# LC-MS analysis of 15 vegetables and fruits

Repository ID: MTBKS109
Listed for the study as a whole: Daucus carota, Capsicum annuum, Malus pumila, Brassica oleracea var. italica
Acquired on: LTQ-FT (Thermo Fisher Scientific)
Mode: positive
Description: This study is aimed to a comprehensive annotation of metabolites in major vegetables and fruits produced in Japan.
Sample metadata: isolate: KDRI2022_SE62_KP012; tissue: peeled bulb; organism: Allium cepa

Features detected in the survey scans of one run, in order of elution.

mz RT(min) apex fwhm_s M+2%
406.247 101.42 6.4e3 58 -
341.253 101.42 6.2e3 28 -
438.274 101.42 4.7e3 19 -
498.292 101.47 8.7e3 38 -
646.587 101.47 8.3e3 87 -
537.316 101.47 4.8e3 13 -
571.465 101.51 1.0e4 68 -
671.546 101.51 7.7e3 23 -
581.275 101.51 5.1e3 16 -
465.104 101.55 1.0e4 154 -
547.358 101.55 6.1e3 24 -
312.364 101.55 4.9e3 26 -
1252.167 101.59 1.6e4 27 -
687.188 101.59 7.7e3 33 -
688.175 101.59 7.5e3 30 -
540.446 101.59 5.2e3 11 -
951.843 101.64 3.9e4 151 -
494.299 101.64 7.9e3 33 -
394.243 101.64 7.1e3 115 -
408.264 101.64 5.9e3 16 -
1120.597 101.69 1.2e4 34 -
632.355 101.69 8.0e3 13 -
653.484 101.69 7.9e3 26 -
422.239 101.69 7.4e3 55 -
526.432 101.74 3.2e4 28 -
717.528 101.74 9.6e3 26 -
1264.108 101.74 8.7e3 23 -
718.522 101.74 5.4e3 24 -
440.245 101.74 4.4e3 15 -
391.285 101.78 8.6e3 130 -
500.271 101.78 7.0e3 30 -
750.202 101.81 2.9e4 142 -
674.482 101.81 1.9e4 100 -
239.211 101.81 1.0e4 25 -
526.318 101.81 8.1e3 51 -
702.207 101.81 7.7e3 17 -
580.331 101.81 6.2e3 23 -
762.348 101.86 4.5e4 10 -
482.405 101.86 2.5e4 26 -
1252.149 101.86 1.4e4 22 -
410.239 101.86 9.6e3 180 -
955.875 101.86 7.3e3 19 -
651.632 101.86 6.6e3 40 -
522.308 101.86 6.1e3 15 -
1250.151 101.90 2.7e4 95 -
592.548 101.90 1.1e4 12 -
466.266 101.90 9.6e3 36 -
542.323 101.90 6.9e3 20 -
392.229 101.90 6.7e3 61 -
612.370 101.90 4.4e3 23 -
537.535 101.94 2.4e4 108 -
967.420 101.94 1.4e4 59 -
428.338 101.94 1.3e4 93 -
751.769 101.94 1.2e4 21 -
496.423 101.94 8.9e3 29 -
520.586 101.94 6.9e3 22 -
846.067 101.98 1.0e4 40 -
452.396 101.98 7.9e3 14 -
552.345 101.98 6.6e3 32 -
528.304 101.98 6.5e3 46 -
300.290 102.02 5.8e4 16 -
614.738 102.02 3.1e4 205 -
641.569 102.02 2.9e4 158 -
962.238 102.02 1.6e4 45 -
484.275 102.02 1.3e4 46 -
613.583 102.02 9.3e3 14 -
421.351 102.02 8.2e3 25 -
676.379 102.02 5.3e3 22 -
677.020 102.06 3.5e4 285 -
610.565 102.06 1.7e4 203 -
408.371 102.06 1.0e4 22 -
364.343 102.06 9.6e3 33 -
372.330 102.06 9.0e3 20 -
452.245 102.06 6.2e3 25 -
1287.182 102.09 1.8e4 80 -
939.870 102.09 1.7e4 94 -
267.268 102.09 9.4e3 114 -
429.340 102.09 6.1e3 17 -
839.169 102.18 1.1e4 26 -
558.315 102.18 9.2e3 26 -
466.275 102.18 8.5e3 17 -
536.303 102.18 6.2e3 28 -
654.577 102.23 6.5e4 121 -
953.855 102.23 2.9e4 139 -
338.342 102.23 1.7e4 177 -
436.308 102.23 1.0e4 11 -
694.627 102.23 9.0e3 32 -
406.242 102.23 8.3e3 61 -
494.304 102.23 7.1e3 13 -
430.315 102.23 6.3e3 25 -
694.382 102.23 6.0e3 22 -
524.311 102.27 1.1e4 96 -
552.340 102.27 6.3e3 22 -
521.532 102.27 4.5e3 24 -
1286.175 102.31 1.5e4 87 -
548.610 102.31 7.7e3 20 -
749.419 102.31 7.2e3 22 -
937.865 102.34 4.6e4 98 -
642.581 102.34 1.0e4 28 -
394.241 102.34 5.7e3 33 -
670.589 102.34 5.6e3 21 -
239.212 102.34 4.2e3 20 -
1251.158 102.38 3.2e4 89 -
484.401 102.38 1.5e4 130 -
650.628 102.38 1.3e4 45 -
664.452 102.38 6.9e3 29 -
343.268 102.38 6.6e3 28 -
954.857 102.41 1.6e4 145 -
498.288 102.41 1.1e4 22 -
496.279 102.41 1.0e4 23 -
526.434 102.41 8.7e3 13 -
520.579 102.41 7.4e3 33 -
538.540 102.45 8.3e3 70 -
556.276 102.48 9.6e3 29 -
1288.213 102.52 7.8e3 21 -
422.236 102.52 6.1e3 20 -
613.690 102.60 1.5e4 175 -
482.296 102.60 1.1e4 20 -
940.883 102.60 8.9e3 26 -
519.140 102.67 2.3e4 15 -
695.494 102.67 1.0e4 41 -
540.304 102.67 9.9e3 68 -
506.299 102.67 7.9e3 35 -
467.272 102.67 5.3e3 24 -
339.344 102.67 5.1e3 19 -
747.085 102.74 2.1e4 153 -
554.178 102.74 1.9e4 18 -
664.608 102.74 1.8e4 20 -
371.100 102.74 1.5e4 15 -
847.056 102.74 1.1e4 26 -
408.222 102.74 4.2e3 24 -
383.363 102.81 2.4e4 17 -
335.295 102.81 1.4e4 22 -
649.964 102.81 1.4e4 22 -
959.678 102.81 1.3e4 53 -
514.291 102.81 6.3e3 35 -
604.405 102.86 1.7e4 39 -
962.246 102.86 1.5e4 38 -
544.459 102.86 9.2e3 33 -
564.342 102.86 6.6e3 45 -
612.644 102.92 2.3e4 84 -
408.368 102.92 9.5e3 18 -
656.388 102.92 7.4e3 24 -
438.268 102.96 6.9e3 11 -
554.317 102.99 1.1e4 62 -
954.300 102.99 5.6e3 18 -
498.292 103.03 1.3e4 35 -
496.282 103.03 1.2e4 42 -
669.611 103.03 1.1e4 40 -
614.330 103.03 7.0e3 100 -
499.296 103.03 6.7e3 24 -
366.215 103.03 6.2e3 33 -
469.288 103.03 5.8e3 17 -
364.342 103.03 5.1e3 15 -
670.707 103.07 1.0e4 170 -
663.456 103.07 9.5e3 49 -
604.397 103.07 9.4e3 20 -
481.279 103.07 5.0e3 17 -
548.613 103.11 1.0e4 18 -
952.317 103.11 8.0e3 23 -
312.362 103.11 7.2e3 11 -
639.557 103.14 1.7e4 29 -
584.481 103.14 1.0e4 16 -
616.356 103.14 9.8e3 86 -
954.879 103.14 6.5e3 21 -
938.288 103.18 5.8e4 36 -
428.248 103.18 1.1e4 82 -
520.313 103.18 9.8e3 33 -
420.259 103.18 7.4e3 77 -
594.351 103.18 6.0e3 16 -
486.421 103.18 5.6e3 14 -
939.289 103.22 5.7e4 36 47
655.579 103.22 1.4e4 16 -
540.448 103.22 1.3e4 27 -
924.273 103.25 4.6e4 40 77
562.949 103.25 9.4e3 42 -
604.407 103.25 9.0e3 18 -
552.303 103.25 7.5e3 27 -
486.291 103.30 1.2e4 136 -
598.344 103.30 1.0e4 139 -
612.363 103.30 8.2e3 23 -
380.230 103.30 5.4e3 24 -
964.825 103.34 1.7e4 16 -
962.234 103.34 1.7e4 23 -
942.287 103.34 1.5e4 31 -
695.499 103.34 1.3e4 90 -
464.286 103.34 1.3e4 151 -
484.278 103.34 1.2e4 128 -
580.329 103.34 8.4e3 53 -
1250.153 103.34 7.5e3 18 -
1013.302 103.34 7.1e3 22 -
528.309 103.34 6.9e3 31 -
442.263 103.34 6.3e3 16 -
584.492 103.34 5.8e3 18 -
655.572 103.37 1.5e4 28 -
524.310 103.37 1.4e4 136 -
510.439 103.37 1.2e4 19 -
570.473 103.37 4.7e3 9 -
496.421 103.41 1.5e4 22 -
645.595 103.41 1.1e4 43 -
600.487 103.41 7.3e3 16 -
462.272 103.41 7.0e3 16 -
408.224 103.41 5.7e3 20 -
959.662 103.44 1.3e4 40 -
510.304 103.44 8.8e3 51 -
847.066 103.48 1.2e4 33 -
558.314 103.48 1.1e4 36 -
846.068 103.48 8.3e3 15 -
618.409 103.48 7.9e3 35 -
452.395 103.52 1.1e4 24 -
512.293 103.52 8.2e3 11 -
696.481 103.52 7.4e3 15 -
570.321 103.52 4.0e3 25 -
498.290 103.55 1.3e4 93 -
450.270 103.55 1.1e4 131 -
669.600 103.55 7.9e3 17 -
610.190 103.55 6.6e3 19 -
588.485 103.55 5.5e3 13 -
470.292 103.59 9.3e3 22 -
632.342 103.59 7.5e3 13 -
584.331 103.59 6.9e3 37 -
564.887 103.59 6.4e3 38 -
674.481 103.62 1.8e4 101 -
496.279 103.62 1.0e4 35 -
598.338 103.62 9.0e3 48 -
1015.310 103.62 8.9e3 35 -
470.421 103.62 7.1e3 28 -
442.269 103.62 6.8e3 27 -
396.260 103.62 5.9e3 99 -
1012.314 103.66 1.1e4 33 -
1088.322 103.66 1.1e4 24 -
466.411 103.66 9.3e3 28 -
1014.300 103.66 8.6e3 16 -
520.584 103.66 6.9e3 59 -
547.600 103.66 6.2e3 36 -
378.247 103.66 6.0e3 57 -
864.269 103.70 1.3e4 25 -
600.404 103.73 2.2e4 13 -
568.333 103.73 7.8e3 22 -
694.497 103.77 2.1e4 161 -
508.311 103.77 1.4e4 142 -
498.293 103.77 1.1e4 43 -
1073.299 103.77 7.9e3 19 -
532.331 103.77 6.0e3 16 -
632.355 103.77 5.7e3 16 -
1087.327 103.81 1.2e4 64 -
578.356 103.81 9.9e3 31 -
999.298 103.81 9.3e3 59 -
448.256 103.81 8.3e3 44 -
564.875 103.81 5.3e3 21 -
356.316 103.84 1.6e4 39 -
506.302 103.84 9.7e3 52 -
426.271 103.84 8.0e3 79 -
412.254 103.89 1.3e4 161 -
526.320 103.89 1.3e4 166 -
649.919 103.89 1.2e4 24 -
420.261 103.89 9.3e3 24 -
514.287 103.89 9.1e3 55 -
599.417 103.89 8.9e3 17 -
750.201 103.93 2.3e4 26 -
424.255 103.93 1.5e4 137 -
1013.308 103.93 1.3e4 74 -
566.350 103.93 9.4e3 12 -
1074.302 103.93 9.4e3 33 -
428.337 103.93 8.2e3 72 -
1001.287 103.93 6.4e3 17 -
267.268 103.93 5.5e3 28 -
482.292 103.97 1.4e4 147 -
412.342 103.97 1.3e4 13 -
434.276 103.97 1.1e4 90 -
522.323 103.97 1.1e4 53 -
596.367 103.97 8.0e3 29 -
544.459 103.97 7.5e3 20 -
310.310 104.01 1.6e4 39 -
538.322 104.01 1.2e4 64 -
494.296 104.01 1.1e4 81 -
582.349 104.01 1.1e4 54 -
938.879 104.01 9.5e3 24 -
540.448 104.01 6.8e3 15 -
542.318 104.06 1.3e4 139 -
387.358 104.06 8.7e3 28 -
476.284 104.06 6.8e3 57 -
610.185 104.06 6.1e3 19 -
613.804 104.10 1.9e4 14 -
502.284 104.10 8.1e3 41 -
839.159 104.10 7.7e3 24 -
280.248 104.10 6.3e3 77 -
964.824 104.14 1.6e4 40 -
452.284 104.14 1.3e4 131 -
967.416 104.14 1.2e4 46 -
510.302 104.14 9.7e3 30 -
548.615 104.14 8.0e3 49 -
510.440 104.14 7.5e3 11 -
646.368 104.14 5.7e3 32 -
468.281 104.17 1.7e4 159 -
440.249 104.17 1.4e4 57 -
804.515 104.17 1.2e4 14 -
394.244 104.17 1.1e4 44 -
454.263 104.17 9.3e3 95 -
436.254 104.17 9.2e3 153 -
547.601 104.17 8.4e3 11 -
690.393 104.17 7.8e3 24 -
512.304 104.17 7.7e3 25 -
543.323 104.17 4.8e3 20 -
554.317 104.20 1.2e4 25 -
438.271 104.20 8.9e3 70 -
462.275 104.20 7.5e3 42 -
628.356 104.20 7.0e3 46 -
452.395 104.25 1.4e4 21 -
1088.337 104.28 1.1e4 31 -
1072.311 104.28 9.9e3 28 -
408.260 104.28 9.4e3 151 -
558.316 104.28 9.3e3 46 -
392.228 104.28 8.9e3 117 -
520.307 104.28 8.1e3 30 -
390.249 104.28 7.1e3 139 -
480.281 104.32 1.5e4 142 -
536.308 104.32 9.3e3 50 -
564.337 104.32 8.0e3 95 -
350.218 104.32 7.4e3 71 -
594.355 104.32 7.2e3 32 -
506.314 104.32 6.4e3 20 -
398.238 104.32 5.3e3 22 -
584.369 104.36 6.5e3 20 -
610.564 104.39 1.2e4 13 -
612.358 104.39 1.0e4 24 -
649.944 104.39 1.0e4 26 -
924.276 104.39 9.7e3 20 -
598.346 104.39 8.6e3 39 -
408.368 104.39 7.1e3 13 -
1089.313 104.39 6.0e3 13 -
940.291 104.39 4.9e3 17 -
478.276 104.43 8.4e3 17 -
1074.316 104.43 7.6e3 20 -
596.369 104.43 7.6e3 17 -
514.445 104.43 5.6e3 26 -
544.459 104.43 3.9e3 17 -
466.269 104.48 1.2e4 133 -
554.320 104.48 1.1e4 76 -
751.774 104.48 9.1e3 28 -
600.482 104.48 7.0e3 17 -
564.885 104.48 7.0e3 15 -
672.376 104.48 6.7e3 11 -
256.264 104.52 4.4e4 20 -
297.290 104.52 2.6e4 17 -
568.547 104.52 2.5e4 15 -
438.359 104.52 2.0e4 13 -
628.510 104.52 1.1e4 13 -
366.212 104.52 8.4e3 100 -
548.342 104.52 8.2e3 22 -
438.268 104.52 7.0e3 31 -
614.501 104.52 4.4e3 20 -
1012.325 104.61 9.0e3 18 -
446.275 104.61 6.3e3 36 -
376.233 104.61 6.1e3 36 -
404.227 104.61 5.1e3 22 -
594.349 104.61 4.5e3 29 -
998.300 104.64 1.1e4 36 -
892.284 104.64 8.3e3 14 -
406.244 104.68 1.0e4 116 -
490.312 104.68 9.6e3 16 -
582.347 104.68 8.8e3 36 -
426.234 104.68 7.4e3 47 -
938.900 104.68 5.7e3 18 -
906.290 104.68 5.6e3 21 -
675.748 104.74 2.9e4 396 -
612.645 104.74 2.4e4 36 -
750.202 104.74 2.4e4 33 -
649.935 104.74 1.4e4 34 -
850.088 104.74 1.2e4 23 -
519.141 104.74 1.1e4 18 -
441.965 104.74 8.6e3 23 -
789.205 104.74 7.5e3 36 -
612.302 104.74 4.8e3 21 -
371.101 104.78 3.1e4 28 -
903.282 104.78 2.0e4 25 66
962.244 104.78 1.6e4 45 -
1120.613 104.78 1.0e4 43 -
877.281 104.78 8.6e3 21 -
1000.308 104.78 8.3e3 53 -
852.075 104.78 7.5e3 23 -
434.279 104.78 7.3e3 23 -
445.120 104.85 3.0e4 25 -
613.692 104.85 1.3e4 16 -
959.673 104.85 1.1e4 68 -
876.171 104.85 6.6e3 25 -
864.090 104.90 8.8e3 23 -
673.219 104.95 3.0e4 389 -
614.738 104.95 2.6e4 94 -
843.096 104.95 2.1e4 18 -
610.564 104.95 1.4e4 36 -
508.306 104.95 1.1e4 23 -
1072.320 104.95 9.9e3 25 -
280.248 104.95 4.4e3 25 -
239.081 105.14 9.4e3 13 -
649.943 105.14 3.1e3 29 -
324.207 105.22 9.6e3 36 -
674.484 105.22 2.5e3 33 -
207.875 105.35 1.1e3 27 -
471.795 105.47 1.9e3 27 -
281.051 105.47 1.7e3 23 -
839.162 105.47 1.5e3 24 -
453.783 105.47 1.3e3 23 -
253.086 105.47 1.2e3 31 -
749.416 105.47 7.9e2 30 -
194.941 105.51 9.7e2 30 -
299.061 105.56 3.1e3 30 -
964.833 106.04 1.8e3 15 -
1120.605 106.18 1.2e3 13 -
612.647 106.28 2.5e3 34 -
959.689 106.35 1.4e3 20 -
967.428 106.39 1.2e3 18 -
613.832 106.61 1.7e3 16 -
